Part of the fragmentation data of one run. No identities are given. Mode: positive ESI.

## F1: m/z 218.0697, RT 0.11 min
(54.9853 : 4); (56.9636 : 4); (71.9494 : 3); (88.0722 : 3); (97.9868 : 4); (98.9706 : 100); (101.0550 : 3); (111.0401 : 3); (116.9799 : 4); (129.0477 : 5); (139.9947 : 11); (158.0043 : 58); (158.9877 : 9); (159.0255 : 5); (176.0127 : 4); (183.0938 : 3); (201.1007 : 8)

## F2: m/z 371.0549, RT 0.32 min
(116.9615 : 48); (118.9761 : 13); (129.0474 : 9); (194.8656 : 5); (195.0268 : 100); (310.9771 : 7); (328.9996 : 14); (353.0309 : 22)

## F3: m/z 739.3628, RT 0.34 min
(111.0440 : 3); (155.0696 : 22); (173.0800 : 23); (208.1011 : 3); (217.1069 : 33); (261.1318 : 5); (309.1352 : 2); (316.1520 : 5); (327.1440 : 3); (339.0466 : 2); (345.1538 : 9); (389.1769 : 18); (424.2076 : 5); (433.2065 : 34); (434.2064 : 3); (447.0508 : 3); (477.2260 : 7); (510.2354 : 2); (561.2509 : 9); (602.7958 : 3); (605.2756 : 12); (631.2935 : 3); (635.8070 : 5); (649.3059 : 27); (657.8325 : 2); (666.8159 : 4); (693.3292 : 16); (712.8278 : 2); (721.8470 : 7); (730.8525 : 6); (736.9774 : 4); (739.3605 : 100)

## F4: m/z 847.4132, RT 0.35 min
(155.0704 : 17); (173.0791 : 12); (208.1025 : 3); (217.1066 : 27); (218.1102 : 2); (261.1343 : 7); (262.1362 : 2); (316.1490 : 2); (327.1411 : 2); (345.1496 : 3); (371.1652 : 2); (389.1816 : 17); (424.2039 : 3); (433.2050 : 33); (434.2131 : 5); (477.2314 : 9); (532.2490 : 2); (543.2353 : 2); (561.2473 : 5); (565.2858 : 2); (605.2769 : 9); (649.3032 : 20); (650.3040 : 3); (693.3328 : 12); (695.3370 : 2); (743.8500 : 2); (777.3568 : 3); (812.3245 : 2); (821.3792 : 6); (829.8957 : 6); (830.3185 : 3); (830.4039 : 2); (838.8929 : 6); (841.7243 : 3); (843.1616 : 3); (847.4140 : 100)

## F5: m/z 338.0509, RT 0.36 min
(71.0381 : 21); (73.0352 : 3); (88.0638 : 17); (90.0615 : 3); (98.9845 : 9); (105.0906 : 4); (124.0406 : 3); (126.0369 : 2); (177.0423 : 97); (179.0397 : 100); (208.9483 : 3); (210.9462 : 7); (215.1260 : 3); (230.0463 : 4); (232.0424 : 9); (283.0564 : 2); (285.0455 : 12); (320.9200 : 19); (338.0536 : 2)

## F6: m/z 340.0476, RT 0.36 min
(55.0587 : 2); (71.0384 : 13); (73.0363 : 4); (83.0490 : 3); (88.0640 : 13); (90.0603 : 6); (98.9839 : 7); (101.0583 : 2); (111.0440 : 12); (155.0696 : 28); (173.0795 : 39); (177.0430 : 38); (179.0399 : 100); (181.0385 : 36); (195.1164 : 4); (196.0623 : 3); (199.0963 : 4); (217.1058 : 69); (232.0443 : 8); (234.0348 : 4); (261.1318 : 8); (285.0464 : 5); (287.0439 : 8); (305.1609 : 17); (322.9132 : 13); (323.1168 : 2); (323.1697 : 48)

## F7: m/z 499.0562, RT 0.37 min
(93.9630 : 8); (111.0405 : 18); (112.8968 : 18); (155.0723 : 24); (173.0775 : 50); (179.0344 : 6); (179.0453 : 17); (217.1044 : 56); (261.1254 : 14); (276.9051 : 7); (285.0526 : 21); (286.7695 : 100); (287.0386 : 22); (334.6930 : 35); (340.0502 : 55); (377.1158 : 25); (380.8565 : 17); (382.8560 : 17); (384.0928 : 25); (420.6584 : 35); (463.1698 : 27); (464.1590 : 37); (482.2124 : 37); (482.2624 : 33); (490.2877 : 9)

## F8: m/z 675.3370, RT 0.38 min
(112.8951 : 22); (114.8921 : 8); (136.9365 : 14); (155.0709 : 25); (173.0812 : 17); (217.1059 : 35); (260.7580 : 9); (262.7617 : 13); (270.8291 : 7); (272.8314 : 9); (292.8725 : 17); (320.7119 : 14); (322.7164 : 10); (336.6898 : 16); (338.6862 : 11); (340.6831 : 13); (389.1798 : 14); (392.6579 : 7); (419.7016 : 7); (433.2011 : 54); (472.5724 : 31); (500.6815 : 8); (511.1626 : 8); (542.7185 : 8); (549.7807 : 8); (577.2045 : 19); (577.2295 : 100); (620.4255 : 13); (622.4127 : 10); (622.4474 : 15); (636.3196 : 7); (649.2916 : 7); (649.3076 : 27); (649.3336 : 11); (658.3559 : 7); (658.3791 : 7)

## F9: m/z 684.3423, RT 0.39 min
(112.8948 : 8); (114.8934 : 7); (155.0688 : 9); (173.0803 : 10); (217.1069 : 13); (234.9159 : 10); (246.7837 : 5); (260.7598 : 5); (262.7650 : 5); (264.7518 : 4); (268.8322 : 6); (292.8754 : 23); (308.8516 : 13); (316.9215 : 6); (323.1713 : 5); (334.6988 : 5); (338.6927 : 5); (345.1444 : 6); (389.1793 : 17); (429.0883 : 5); (433.2059 : 36); (488.8257 : 15); (504.8117 : 6); (512.5988 : 6); (539.2709 : 6); (561.2534 : 8); (584.5084 : 5); (586.5087 : 6); (586.7086 : 5); (586.8004 : 9); (586.8216 : 9); (605.2714 : 5); (605.2986 : 5); (649.3012 : 54); (667.3147 : 13); (684.3364 : 100)

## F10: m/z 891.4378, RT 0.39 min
(112.8964 : 10); (136.9410 : 12); (217.1092 : 10); (234.9169 : 13); (292.8723 : 23); (294.8717 : 13); (308.8440 : 14); (308.8602 : 11); (310.8534 : 11); (316.9213 : 19); (318.9193 : 7); (332.8964 : 19); (334.8923 : 14); (398.9277 : 10); (457.1657 : 7); (458.7080 : 10); (466.7881 : 9); (488.8273 : 9); (512.8976 : 6); (554.6763 : 11); (578.7510 : 7); (602.7829 : 7); (695.1132 : 7); (760.7278 : 17); (783.3325 : 12); (783.3740 : 10); (793.3225 : 100); (793.6364 : 16); (842.4562 : 8); (885.5474 : 8); (887.8126 : 8); (888.5844 : 6)

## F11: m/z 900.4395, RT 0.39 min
(136.9418 : 10); (234.9160 : 16); (292.8764 : 28); (294.8760 : 14); (310.8496 : 20); (316.9217 : 10); (332.8947 : 23); (334.8946 : 11); (336.6953 : 9); (360.7380 : 12); (389.1773 : 16); (414.9023 : 10); (433.2077 : 23); (480.7557 : 14); (488.8276 : 14); (506.7987 : 11); (508.5846 : 11); (508.8050 : 10); (532.6443 : 35); (556.6744 : 16); (604.7672 : 12); (605.2704 : 10); (606.5601 : 10); (606.7500 : 17); (606.7898 : 11); (630.6227 : 13); (649.3067 : 13); (652.6665 : 9); (704.5494 : 23); (704.7248 : 28); (728.5900 : 13); (802.5296 : 46); (802.6879 : 40); (865.4058 : 18); (897.4434 : 11); (900.4371 : 100)

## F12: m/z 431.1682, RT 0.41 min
(136.9401 : 100); (234.9170 : 85); (332.8937 : 50); (431.1673 : 71)

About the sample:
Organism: Homo sapiens
Method: positive mode QTOF
Material: cultured liver cells
Strain: HepG2
Dataset: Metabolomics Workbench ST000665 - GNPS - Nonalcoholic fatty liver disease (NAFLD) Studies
